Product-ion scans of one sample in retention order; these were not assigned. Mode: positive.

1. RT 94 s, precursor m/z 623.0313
[
623.0336	1000
558.9790	166
558.0128	197
539.9993	614
539.7519	200
527.8071	169
510.3851	166
477.9878	139
453.1885	159
437.0640	169
416.1718	169
414.9642	136
413.9842	153
392.0314	186
378.1570	156
359.0276	136
351.6870	136
343.9945	173
341.3672	136
340.1600	136
339.1013	176
292.9369	203
256.1737	186
249.0647	153
227.0625	214
217.0630	166
205.0994	186
94.1261	244
]

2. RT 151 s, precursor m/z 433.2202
[
415.2030	152
406.7288	184
401.7650	156
401.7172	131
352.1643	135
350.6737	137
345.0755	143
328.0504	129
308.3173	146
287.1358	131
279.1707	146
257.9872	131
222.9122	129
216.0901	266
211.1066	137
209.0898	131
206.1141	131
192.0757	143
187.1034	135
180.8906	133
173.0895	135
162.0602	206
152.0569	796
136.0622	366
119.0369	139
116.0700	163
112.0504	1000
99.0513	184
]

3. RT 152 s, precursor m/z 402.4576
[
358.1318	133
353.9161	121
332.9652	140
327.6691	116
291.0009	130
286.1217	121
240.0941	142
231.1212	145
226.8020	235
216.0850	142
214.1327	126
212.1420	126
187.1082	118
187.0837	149
186.1225	128
185.0691	123
171.0770	137
152.0596	296
147.0764	130
141.1138	166
137.0630	147
136.0619	1000
130.1048	121
129.1430	140
129.1021	379
116.0688	237
112.0519	301
68.0172	133
]

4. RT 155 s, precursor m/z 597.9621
[
525.7818	213
451.1938	130
430.2509	116
414.2036	116
412.0986	204
361.0835	122
332.0744	141
305.0559	135
304.1123	130
297.1604	147
266.9916	137
233.0867	118
226.1441	118
224.0621	120
222.1177	135
217.0983	145
216.0871	211
215.1434	133
189.0843	364
161.0608	200
153.0540	147
152.0568	446
138.0647	154
137.0644	200
136.0607	1000
128.0453	118
126.0557	124
112.0504	526
]

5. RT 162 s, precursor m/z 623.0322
[
623.0320	1000
540.0084	511
524.1108	277
505.1856	314
503.6900	457
483.2072	362
425.2686	346
414.2096	367
398.9856	277
395.4202	309
376.9662	346
354.2383	346
350.0159	357
331.9618	293
317.0878	383
302.1433	324
288.1465	388
286.1372	314
249.1066	367
211.1042	463
187.1058	287
185.0937	309
171.0762	351
152.0575	649
143.1188	362
136.0606	548
127.0845	340
112.0574	293
]

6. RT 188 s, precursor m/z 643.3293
[
455.2144	93
416.1781	137
415.1823	163
387.1917	118
385.1905	78
370.1602	73
351.2108	80
341.9852	70
341.1770	79
339.1667	82
329.0420	71
302.1546	100
302.0938	117
298.9386	68
286.1895	83
286.1381	189
279.1048	94
257.1423	86
245.0737	173
231.1589	108
230.1563	374
229.2009	74
229.1542	1000
227.1019	79
217.0827	70
215.1407	73
133.0623	70
101.0789	81
]

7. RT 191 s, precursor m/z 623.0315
[
623.0403	1000
558.1100	219
541.0158	233
540.0051	569
533.1820	188
518.1882	164
509.0837	185
493.9887	212
477.9897	250
457.2600	209
452.7401	315
449.2280	171
416.1110	199
415.9731	178
409.1619	195
386.1891	164
367.0797	195
336.0919	212
330.1962	195
292.1345	178
290.9297	202
280.1048	202
276.9235	209
257.0271	206
230.0617	175
228.0851	188
175.0885	216
136.0758	212
]

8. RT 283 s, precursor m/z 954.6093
[
872.7144	94
778.3073	80
701.1951	84
584.9678	64
580.2035	80
568.2526	84
545.0671	67
507.3142	72
493.0795	79
489.3063	313
488.5525	67
488.3639	102
488.2982	1000
475.5038	75
468.3658	109
467.3227	224
466.3075	122
449.3008	75
448.2979	75
431.2988	70
430.2964	74
427.8712	106
410.2929	94
341.3052	65
277.1454	84
261.1580	72
147.0717	94
135.0091	82
]

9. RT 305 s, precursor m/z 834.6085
[
718.2019	86
655.0172	97
644.0247	123
638.0659	127
632.2697	80
605.1760	82
560.3325	102
438.1861	104
437.1824	97
427.3323	106
426.3912	140
426.3263	212
423.1711	84
393.2361	130
374.2739	160
373.2672	164
369.2417	99
360.2220	114
359.1551	91
355.0607	86
313.1172	82
235.0690	86
204.0983	121
185.0731	110
184.0710	1000
149.0158	86
145.0462	99
124.9998	112
]

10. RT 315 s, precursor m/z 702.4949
[
612.2934	90
544.1344	69
541.0091	111
519.1165	83
502.1470	83
499.3048	106
474.9836	73
457.1242	95
450.9784	73
435.0179	85
430.0612	97
427.3900	112
409.0938	111
383.3001	90
366.8438	97
319.7050	102
317.2078	73
317.1724	104
316.3233	76
303.9008	78
300.8556	71
289.2957	221
288.2906	1000
268.1848	71
226.8800	83
184.0744	986
158.9603	93
122.0443	74
]

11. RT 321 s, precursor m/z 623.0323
[
623.0336	1000
597.0594	289
540.0004	594
524.2806	294
497.3934	278
439.2020	350
433.9955	322
428.9170	311
417.1590	300
415.9711	294
415.4309	383
411.9986	272
393.9674	561
393.2496	306
392.0168	294
373.2533	339
351.2074	300
329.9552	272
303.2340	361
297.1133	306
265.2735	294
257.2478	272
225.0638	300
223.0999	272
209.1020	344
191.1408	344
155.0108	278
104.1090	333
]

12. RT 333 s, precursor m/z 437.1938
[
437.1926	1000
378.3507	131
376.2310	95
321.2033	116
311.1444	85
309.2853	86
304.1194	95
303.1160	296
294.9547	80
288.2847	92
286.0917	95
284.9689	97
272.9193	100
243.1037	80
243.0355	83
241.9614	80
229.0680	78
220.8665	78
205.1113	114
204.0989	100
203.0637	88
184.0728	97
149.1376	93
144.0858	97
137.0846	116
136.0852	92
131.0134	111
124.0862	119
]

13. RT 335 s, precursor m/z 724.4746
[
666.4804	171
531.1369	78
511.1129	59
488.9738	76
477.2127	67
454.2429	63
453.1789	57
441.9898	66
439.2003	172
438.1961	444
437.2464	118
437.1938	1000
415.2172	62
411.3279	81
405.0189	61
374.0438	81
312.1828	108
311.2703	71
310.2751	134
304.2854	71
284.8823	66
256.2692	61
239.1433	81
226.1469	56
184.0745	147
164.9221	63
133.0827	58
119.0909	58
]

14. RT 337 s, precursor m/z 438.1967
[
438.1953	1000
436.4620	79
407.1663	88
379.9955	80
339.3000	77
335.2035	94
313.1461	97
303.1736	73
303.1128	294
262.9438	79
259.1221	98
259.0983	85
235.1427	109
212.0002	80
201.1617	97
199.0921	76
193.0910	74
173.0221	80
167.9920	73
162.9244	76
145.0941	76
136.0782	95
134.9998	83
131.0475	73
129.1498	79
129.0506	97
119.0847	89
101.0588	85
]

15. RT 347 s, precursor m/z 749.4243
[
658.1622	79
602.8133	85
494.2545	74
476.1501	91
439.2006	79
438.2455	99
438.1995	509
437.8795	93
437.1918	1000
383.2927	107
338.1105	79
337.2370	209
337.0995	122
336.2162	102
335.2183	198
333.1978	184
332.3111	119
316.9036	85
269.0941	87
217.0662	87
215.1289	87
204.0888	90
159.8489	104
140.0699	99
135.0854	71
133.0829	82
121.0057	102
119.0846	85
]

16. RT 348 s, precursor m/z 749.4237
[
648.6765	147
453.1583	103
452.3014	88
448.9300	95
438.1978	403
437.1934	1000
435.1100	92
404.8759	88
337.1000	185
335.2197	98
335.1786	88
333.2852	83
333.2018	141
332.1649	97
325.3172	175
321.2357	97
314.0865	85
305.2196	90
284.8897	92
281.1377	100
278.3118	97
267.1414	125
263.2312	95
223.1384	81
186.0714	102
184.0729	83
141.9229	110
119.0806	102
]

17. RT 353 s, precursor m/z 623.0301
[
623.0279	1000
557.9979	243
540.0058	364
478.3125	235
477.2437	219
468.8005	324
453.6928	263
443.2935	384
438.2164	251
435.3334	328
430.3253	255
414.0016	227
364.2976	243
363.2878	332
355.2841	219
349.1238	247
323.2627	235
322.2603	267
307.2228	308
293.0665	279
291.1097	243
283.0164	389
265.2698	235
217.0692	227
208.9637	223
172.8470	215
164.9300	219
129.0528	255
]

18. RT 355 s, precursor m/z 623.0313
[
623.0360	1000
580.8364	337
540.0019	646
525.2814	423
479.9752	286
475.2235	463
473.2027	343
458.0094	308
438.2096	303
409.9271	400
379.1945	343
363.2876	308
360.2158	297
345.3239	314
342.3162	623
337.9647	388
337.2733	708
329.9622	331
328.6817	286
327.1734	371
263.2311	297
261.1422	326
246.1414	303
193.1576	314
146.1020	303
146.0011	360
115.0589	406
99.0469	314
]

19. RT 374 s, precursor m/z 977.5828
[
698.7236	125
545.3342	120
544.3331	309
534.2941	132
525.3046	173
524.2742	206
523.4465	153
523.3578	213
522.3908	137
522.3495	350
498.3358	144
497.3450	228
496.3369	501
484.1558	141
455.2962	309
454.2925	1000
443.2576	122
436.2875	125
339.2812	139
313.2778	230
309.2365	149
263.0117	139
207.1087	166
184.0714	211
156.0741	117
149.8351	166
118.0826	141
104.1068	233
]

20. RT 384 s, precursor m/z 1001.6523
[
851.3257	128
794.1140	108
775.5704	132
717.1443	106
703.5607	110
602.2766	106
593.3632	112
570.3918	110
560.3388	126
546.3396	115
544.3328	189
524.3702	148
524.2745	227
523.3619	407
522.3554	1000
511.9543	143
502.2410	119
481.3039	148
407.2107	194
353.2998	119
350.2352	112
348.3183	104
327.1479	119
293.2129	126
184.0724	282
164.9326	110
140.0686	150
104.1093	148
]

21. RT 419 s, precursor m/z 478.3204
[
478.3210	1000
476.2534	110
467.1186	92
465.3073	88
461.3112	86
442.3492	96
440.4824	96
433.2326	86
421.3539	130
395.3957	116
365.3070	92
349.1938	102
339.2928	124
322.1298	104
308.1987	144
306.2893	104
270.3211	88
265.2112	136
264.2603	106
249.1500	86
242.2828	104
241.1054	96
202.0901	110
177.1131	116
169.1170	86
121.0974	120
121.0711	96
107.9648	112
]

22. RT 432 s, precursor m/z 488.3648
[
488.3660	1000
486.2978	131
454.1215	138
449.2547	151
382.0530	156
367.2066	144
344.2649	141
336.2570	177
321.2396	167
312.2610	182
306.8682	141
305.0393	131
301.1358	156
298.2487	151
293.2135	169
281.0380	128
264.2677	146
251.0591	144
228.9961	267
218.1575	138
187.0571	138
185.1373	141
184.0732	285
183.0442	287
173.0801	146
158.0548	136
145.0995	128
126.0806	205
]

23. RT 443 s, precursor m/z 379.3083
[
379.3107	1000
349.2129	85
345.1129	87
336.2416	101
324.3459	103
317.1973	93
311.3232	132
308.3282	95
308.3003	83
305.2817	146
279.1777	89
267.1638	105
264.2671	109
252.0459	105
240.7262	105
223.1678	107
196.0913	95
195.0877	109
184.0773	225
176.0685	130
175.1202	119
166.0576	83
154.9363	87
137.1330	140
137.0329	123
135.1130	121
109.0686	146
95.0871	136
]

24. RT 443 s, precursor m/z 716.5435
[
575.5324	222
575.5007	182
574.5025	129
573.4913	126
503.3087	124
444.8408	96
396.3058	98
385.1043	101
371.2299	92
362.2404	96
329.3122	101
328.2093	103
288.1024	93
270.3214	132
266.1673	95
244.1244	112
239.1509	107
222.1425	112
221.1424	229
195.1266	100
184.1051	98
184.0728	1000
177.1136	328
173.9673	112
133.0864	596
131.0721	246
124.9996	98
88.8864	106
]

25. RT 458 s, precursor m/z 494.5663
[
494.5675	1000
434.3707	67
430.3256	70
377.3657	94
344.1759	78
323.3410	57
323.1659	75
320.2922	57
283.1241	66
271.3226	72
270.3216	59
247.1309	60
226.2460	82
224.1073	77
221.1326	93
207.1146	63
198.1594	102
197.0836	59
193.0084	85
184.0742	91
177.1464	104
158.0921	63
144.0859	98
133.0875	165
131.0863	71
123.0787	60
119.0871	88
102.0705	75
]

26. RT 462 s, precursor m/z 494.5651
[
494.5672	1000
427.3864	56
421.9915	59
410.9296	57
410.3375	48
361.2916	48
346.2329	52
337.2668	59
323.3481	62
301.1387	49
283.1809	62
267.1510	51
256.1487	64
245.0914	57
227.1857	47
213.0465	63
201.9662	54
195.0600	56
184.0729	154
181.0969	72
177.1093	54
167.1456	49
151.9766	48
140.0723	56
136.0783	83
133.0843	93
127.0778	55
113.1331	60
]

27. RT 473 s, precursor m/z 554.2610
[
554.2613	1000
494.5418	88
471.3433	105
454.4426	113
450.9449	88
438.3414	89
420.1865	166
419.1825	160
417.2497	88
363.2513	112
336.3693	160
331.2197	96
315.1827	101
314.3328	88
301.1455	93
301.0214	89
298.1966	86
286.3137	176
275.1603	102
259.1223	97
258.2878	83
257.2474	96
237.1038	91
222.8858	85
179.0004	104
175.0782	109
131.0703	93
95.0872	104
]

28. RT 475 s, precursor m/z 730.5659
[
727.5523	114
713.5434	108
668.4965	220
589.5340	142
583.3148	114
545.5096	117
372.2877	102
343.3179	224
331.1869	98
300.2993	112
299.2926	147
290.1031	102
283.1740	151
222.1918	112
221.1421	98
212.2521	117
211.2441	100
185.0724	132
184.1185	114
184.0728	1000
178.1149	181
177.1092	159
163.1808	122
161.1255	139
151.0711	120
146.9824	108
133.0844	185
131.0704	105
]

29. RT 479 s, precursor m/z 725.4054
[
723.5999	89
722.4187	94
669.5630	72
659.2950	102
639.3439	82
637.3030	121
582.2435	88
581.2368	105
544.5060	117
542.4905	192
534.5562	97
434.3388	95
411.2440	109
396.1992	86
381.2524	84
372.2934	97
358.2828	82
337.2719	95
333.1217	94
267.2745	79
186.1011	78
186.0689	102
185.0773	177
184.0749	1000
177.1093	92
155.0650	78
133.0783	78
111.0350	111
]

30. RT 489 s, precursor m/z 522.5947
[
522.5980	1000
520.6487	106
520.5761	83
489.4624	93
474.5118	104
467.1965	91
430.3006	80
425.6825	96
357.2374	99
320.1817	94
293.2503	81
281.1240	99
271.2733	78
265.1403	88
188.1485	86
184.0728	247
180.0551	81
166.0449	76
164.0250	107
163.0387	96
155.0116	91
150.1385	93
149.1351	91
141.0809	75
138.0564	85
111.1188	91
110.0673	85
105.1111	78
]

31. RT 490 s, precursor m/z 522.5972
[
522.5947	1000
520.8171	101
520.6583	101
520.5839	191
507.5342	92
473.2878	99
465.3428	93
369.2431	105
347.2918	108
347.1288	95
339.2852	105
306.1266	118
297.1748	88
282.3121	110
268.3091	112
260.1186	99
257.0022	86
244.0253	86
208.2117	90
184.0757	157
166.0527	114
148.1223	88
137.0540	90
130.0892	88
128.1130	108
126.1408	118
123.1140	107
119.0914	101
]

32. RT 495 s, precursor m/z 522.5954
[
522.5975	1000
520.5858	184
489.3774	102
460.3333	101
406.2513	102
352.1339	101
349.2825	149
339.2819	110
333.2875	97
295.1519	121
288.2906	91
271.2791	108
270.2734	117
264.2793	106
254.2933	101
242.2824	99
241.1420	104
238.1848	119
237.1460	104
209.0838	104
200.0435	114
196.9741	108
193.0905	112
184.0912	93
167.0859	110
160.1174	138
122.0659	114
103.0606	91
]

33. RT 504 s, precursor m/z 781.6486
[
740.5809	43
727.5587	26
725.4946	38
720.4559	27
707.8929	29
662.6545	29
599.6230	29
543.5483	37
511.7631	29
502.4793	32
496.5636	26
495.5709	45
495.2426	26
494.5598	104
427.3597	26
424.3429	50
423.3404	204
423.2998	43
415.3720	37
402.8763	43
401.1306	38
381.2157	25
361.4373	30
190.1598	28
185.0735	92
184.0725	1000
146.9844	26
124.0923	31
]

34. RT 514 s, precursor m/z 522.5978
[
522.5959	1000
521.0842	62
520.5818	113
509.0214	75
480.5028	117
479.3898	55
429.2662	61
410.3694	64
394.2271	64
377.0526	60
366.1324	64
340.2997	63
317.1655	58
313.2904	87
309.1979	59
291.1131	63
272.2924	99
258.2877	57
253.1004	60
239.1128	63
235.1306	55
170.0128	57
164.9197	71
135.0022	59
133.0645	58
132.0804	65
105.0744	60
104.1230	70
]

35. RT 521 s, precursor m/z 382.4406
[
382.4415	1000
365.2697	94
359.2542	84
326.1098	104
325.2883	110
325.1808	114
324.3282	106
312.3238	96
311.2182	98
267.0600	82
264.2672	88
253.2682	108
219.2124	108
196.2083	108
184.0733	118
183.0630	82
170.0803	86
169.0863	78
159.1962	176
137.1331	116
127.1473	78
124.0752	80
123.1184	88
123.0809	136
121.1020	76
119.0697	100
109.0977	130
95.0872	88
]

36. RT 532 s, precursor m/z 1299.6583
[
1176.8036	122
1150.9535	106
1093.0780	148
936.7369	106
879.8150	111
853.6514	127
822.6235	117
811.6027	127
806.5511	140
782.5763	122
782.4985	127
754.4629	117
749.6114	137
685.2370	171
683.3770	114
681.3642	277
680.4673	132
680.3658	777
679.3611	1000
676.5298	161
675.4896	137
643.4150	109
638.3276	106
549.2090	142
532.2779	111
494.5497	109
389.2026	153
184.0725	135
]

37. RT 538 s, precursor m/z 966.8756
[
784.5709	50
645.3327	39
644.2968	53
643.2930	84
522.5971	39
513.3231	57
496.5763	58
496.4142	38
496.3053	293
496.1572	41
495.5687	547
495.3730	39
495.3002	828
494.5663	1000
479.1091	41
475.3264	70
474.3208	300
473.3183	458
417.2552	78
349.2330	39
348.2650	42
348.2160	39
347.2888	44
346.2924	39
302.1402	38
281.2444	45
157.0193	41
104.1272	41
]

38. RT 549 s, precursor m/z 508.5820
[
508.5853	1000
506.5717	280
506.3575	108
505.3471	125
492.5510	141
471.3786	115
442.3088	127
431.2503	106
397.3837	121
376.2183	106
375.2424	110
372.2594	129
366.3157	133
339.2891	123
322.3164	108
321.2395	98
285.3296	131
284.3365	215
242.2835	102
239.1317	141
194.1065	115
168.1084	119
142.0983	133
135.1202	106
127.0713	127
123.1207	106
117.0698	115
109.0958	115
]

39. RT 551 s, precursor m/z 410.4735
[
410.4728	1000
408.4741	75
390.3979	104
368.3891	94
324.3580	90
285.0986	78
265.2674	87
264.2696	95
254.2824	99
212.2473	78
211.1829	82
196.1171	99
185.0809	102
184.0725	82
174.0546	90
168.0778	80
165.1094	102
163.0775	75
162.0966	104
133.0605	85
131.0891	76
122.1015	75
113.0929	97
111.0836	118
109.1002	101
107.0853	78
95.0856	101
93.0747	116
]

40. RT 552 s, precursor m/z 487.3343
[
487.3412	95
485.3908	112
471.3697	66
442.3629	79
432.2807	65
400.1541	62
378.4517	72
377.2141	94
376.2156	138
375.2105	1000
361.4128	73
355.9879	120
349.2950	63
320.1463	62
319.1774	138
319.1468	448
271.2835	70
264.2610	92
264.0897	99
263.0784	94
246.0759	106
245.1476	72
243.1288	91
219.1712	69
140.1406	77
133.0968	63
132.1057	86
109.0999	59
]

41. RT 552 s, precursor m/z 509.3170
[
509.3138	1000
507.5512	97
507.3871	99
507.3283	102
489.3487	102
480.5154	94
459.3803	96
444.1750	91
441.2557	92
411.3773	99
405.2639	112
397.3739	91
396.3776	89
386.3814	94
284.2961	139
282.3179	175
268.3003	101
266.2487	102
258.2809	101
256.2929	89
254.2894	116
241.2881	94
193.1659	104
166.1629	106
157.1339	101
151.1105	91
149.0212	122
132.1051	201
]

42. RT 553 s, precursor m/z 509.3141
[
509.3138	1000
507.5639	216
507.3839	120
506.3659	160
503.9088	125
493.5510	155
480.5021	224
468.3491	115
466.1620	127
447.3014	178
441.2972	165
440.2289	117
424.1831	160
384.3950	130
382.3517	120
281.0043	137
272.9787	142
270.3205	310
254.2943	132
242.2875	153
240.2702	135
233.0566	155
187.1303	120
184.0785	198
155.0032	206
135.0808	158
132.1010	142
103.0711	153
]

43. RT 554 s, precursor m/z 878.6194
[
726.5494	175
699.5488	165
698.5439	195
617.5208	165
604.5397	270
603.5345	355
602.5578	165
602.5154	216
601.5394	324
578.5144	293
577.5193	219
543.9127	180
539.5942	249
538.6960	154
538.5847	262
538.5042	301
537.5062	249
536.5041	1000
519.5038	306
518.4905	450
511.5679	159
507.5131	190
506.4887	180
494.5694	373
314.2766	216
312.2536	275
283.0105	167
282.2741	165
]

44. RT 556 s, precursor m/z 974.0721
[
855.6877	51
757.1810	50
632.6219	51
630.6064	65
540.2058	50
498.2248	76
496.5635	154
495.5696	342
495.4842	55
495.3522	61
495.0905	51
494.5653	1000
494.4847	50
494.4052	55
491.3602	49
462.0939	60
454.5108	53
454.4811	57
416.3755	73
388.3727	57
362.3429	55
335.3205	59
324.3749	54
259.2121	53
202.0313	58
145.0994	49
140.0724	61
111.0560	60
]

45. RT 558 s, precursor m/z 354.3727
[
354.3722	694
298.2999	137
287.1858	130
285.2997	227
284.2945	824
282.3088	116
266.2844	123
265.2695	204
264.2677	456
254.1359	171
239.8699	134
238.2471	141
230.1395	118
220.0226	120
215.2254	162
184.0734	1000
162.9958	123
148.9485	130
142.1242	183
137.1308	134
130.0665	123
125.0014	148
122.1016	123
109.1206	130
104.0765	123
101.9983	116
101.0829	132
94.8974	137
]

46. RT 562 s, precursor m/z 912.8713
[
853.6926	107
828.5524	78
795.4579	66
793.5417	71
735.2376	86
605.1379	72
560.5263	76
538.6027	66
522.5957	65
496.3773	105
495.5702	205
494.5655	1000
480.5066	156
441.3214	94
431.3481	89
425.3212	72
415.2518	76
387.2132	86
377.2375	76
367.0340	90
341.3122	73
333.1502	82
293.2193	83
283.0172	120
259.1635	97
226.2216	71
184.0861	66
131.1225	129
]

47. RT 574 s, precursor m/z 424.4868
[
424.4870	1000
422.4855	215
422.3874	189
408.4634	127
366.3644	140
355.3801	140
337.3287	150
322.2230	127
310.3034	145
297.2952	142
289.1696	140
263.2663	158
253.1194	140
230.2519	163
214.2522	142
198.2236	199
187.1492	132
187.0921	145
172.9856	142
160.1352	130
137.0958	142
133.0851	155
129.0708	137
118.0934	122
118.0265	150
111.0825	225
110.1090	168
95.0833	145
]

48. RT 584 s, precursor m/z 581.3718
[
581.3704	1000
579.6763	163
564.4391	158
546.3527	140
540.6805	130
538.5887	218
520.5746	148
492.5438	201
439.4068	160
406.3000	138
321.3098	133
315.2105	178
301.1507	148
286.3033	163
282.3140	298
277.2113	278
265.1665	165
255.1884	143
254.2817	201
250.0514	165
239.2601	138
221.1351	130
197.0777	148
161.1127	130
153.1598	168
144.0761	163
130.0980	158
124.0794	180
]

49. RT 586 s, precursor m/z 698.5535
[
696.6752	93
695.9618	127
641.4457	87
604.5221	82
547.3802	92
518.4879	182
468.5333	95
463.2988	95
454.4972	156
439.1403	101
433.3280	84
394.3571	101
370.3585	81
369.2997	102
301.1280	95
265.2795	119
264.2654	133
253.2647	84
247.2368	86
246.1409	87
184.0734	1000
175.0911	86
133.0850	87
130.0572	84
129.0572	81
125.0036	107
119.0893	102
114.1012	104
]

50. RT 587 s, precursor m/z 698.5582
[
617.1179	90
577.5342	120
520.6073	86
520.5120	86
505.3367	93
415.3409	84
378.3812	81
366.3755	83
335.2106	90
321.1459	81
305.2883	86
297.2770	87
289.2944	107
264.2690	212
258.2778	83
252.1365	86
239.2509	81
227.1284	87
199.1116	90
191.1787	84
188.1074	84
184.0718	1000
180.1109	95
164.0070	87
155.1811	90
131.0747	101
124.0883	79
109.0987	109
]

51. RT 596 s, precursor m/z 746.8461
[
746.8433	246
744.8228	145
711.5707	70
685.4772	74
613.8389	67
605.5424	111
603.5256	122
602.5256	175
542.4897	92
508.5918	65
495.5663	114
494.6564	65
408.3825	69
402.3832	71
399.3029	70
391.2803	67
385.3656	79
357.1959	67
351.2141	65
342.2090	75
298.1586	110
286.3027	71
277.2082	77
240.0203	65
185.0755	131
184.0733	1000
177.1118	66
149.1351	79
]

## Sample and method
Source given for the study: Pseudomonas aeruginosa group
Instrument: maXis
Study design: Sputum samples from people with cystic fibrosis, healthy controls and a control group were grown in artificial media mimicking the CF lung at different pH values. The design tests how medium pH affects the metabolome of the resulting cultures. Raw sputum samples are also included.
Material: sputum culture in artificial CF medium
Setting: pH 7
Title: WinCF pH Experiments
MassIVE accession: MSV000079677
